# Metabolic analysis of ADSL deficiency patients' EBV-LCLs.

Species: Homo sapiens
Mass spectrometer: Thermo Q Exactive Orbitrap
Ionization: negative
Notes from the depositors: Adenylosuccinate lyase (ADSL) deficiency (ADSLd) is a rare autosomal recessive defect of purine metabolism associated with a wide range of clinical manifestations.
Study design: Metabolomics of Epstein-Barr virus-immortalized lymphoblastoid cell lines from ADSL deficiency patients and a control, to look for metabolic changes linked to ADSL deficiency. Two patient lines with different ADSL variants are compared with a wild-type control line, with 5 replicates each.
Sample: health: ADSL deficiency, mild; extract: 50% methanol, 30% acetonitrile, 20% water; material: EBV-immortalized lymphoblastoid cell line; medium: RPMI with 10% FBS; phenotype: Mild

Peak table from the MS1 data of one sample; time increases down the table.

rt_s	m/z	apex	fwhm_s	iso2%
218	101.981	7.4e4	15	-
218	204.064	6.6e4	9	-
218	300.121	6.4e4	5	-
218	375.249	5.4e4	15	-
220	125.900	2.3e5	29	-
220	148.062	2.0e5	16	-
220	338.038	8.4e4	8	-
220	249.049	7.0e4	13	-
220	147.045	6.1e4	13	-
220	149.046	5.2e4	13	-
221	120.067	7.9e4	19	-
221	219.077	5.4e4	18	-
221	236.953	4.8e4	11	-
222	306.058	4.0e5	13	-
222	166.040	6.1e4	8	-
224	243.062	2.0e5	13	-
224	322.989	6.1e4	8	-
224	141.924	5.2e4	35	-
224	94.992	5.0e4	24	-
224	94.977	5.0e4	14	-
225	237.092	3.5e5	29	-
225	129.032	1.9e5	6	-
225	128.027	8.1e4	10	-
225	315.097	7.4e4	6	-
226	444.199	1.1e5	28	-
226	215.056	6.4e4	9	-
226	298.047	5.8e4	18	-
226	95.986	4.8e4	15	-
227	90.028	5.7e5	21	-
227	372.105	2.8e5	11	-
227	215.838	9.6e4	32	-
227	219.208	5.6e4	27	-
227	219.143	5.6e4	14	-
227	99.082	5.1e4	10	-
229	128.030	5.1e5	10	-
229	223.798	5.7e4	18	-
229	172.024	5.6e4	8	-
229	374.121	5.1e4	8	-
229	245.078	4.8e4	10	-
230	190.010	6.0e5	37	-
230	128.019	2.7e5	6	-
230	172.142	1.1e5	20	-
230	134.973	5.2e4	35	-
231	129.032	3.6e5	6	-
231	128.025	1.7e5	11	-
232	91.040	3.8e5	39	-
232	126.905	1.7e5	96	-
232	452.067	1.1e5	23	-
232	191.031	6.9e4	11	-
234	227.961	2.6e5	30	-
234	176.056	8.5e4	8	-
234	171.031	8.0e4	10	-
235	339.123	1.5e5	33	-
235	219.186	1.0e5	16	-
235	201.113	8.3e4	15	-
235	99.009	8.1e4	9	-
235	239.065	8.0e4	26	-
235	581.109	7.4e4	10	-
235	234.000	6.7e4	13	-
235	207.830	5.8e4	8	-
236	257.078	6.7e5	24	-
236	301.042	2.9e5	29	-
236	323.024	2.1e5	30	-
236	430.085	1.2e5	24	-
236	111.045	8.6e4	9	-
236	368.108	7.3e4	14	-
236	371.066	6.7e4	10	-
237	128.039	6.5e5	33	-
237	128.050	4.4e5	24	-
237	128.075	1.6e5	30	-
237	135.031	1.5e5	11	-
237	241.108	6.3e4	5	-
237	226.761	5.9e4	9	-
237	339.061	5.5e4	25	-
237	255.088	5.3e4	16	-
239	128.030	6.9e5	19	-
239	129.032	4.1e5	8	-
239	127.996	1.3e5	26	-
239	152.002	6.8e4	9	-
239	223.109	5.7e4	10	-
239	239.093	5.6e4	14	-
240	255.982	3.4e5	40	-
240	212.018	2.9e5	34	-
240	114.936	1.4e5	20	-
240	128.046	1.4e5	15	-
240	128.016	1.2e5	15	-
240	82.030	8.2e4	63	-
240	386.183	6.2e4	14	-
241	115.004	2.3e5	67	-
241	363.017	1.3e5	28	-
241	151.021	1.2e5	28	-
241	308.099	8.0e4	9	-
241	219.208	6.3e4	35	-
241	98.976	5.3e4	10	-
242	303.000	1.5e5	33	-
242	130.042	1.5e5	30	-
242	219.185	1.0e5	15	-
242	252.884	8.3e4	9	-
242	163.113	6.4e4	15	-
242	127.917	5.8e4	26	-
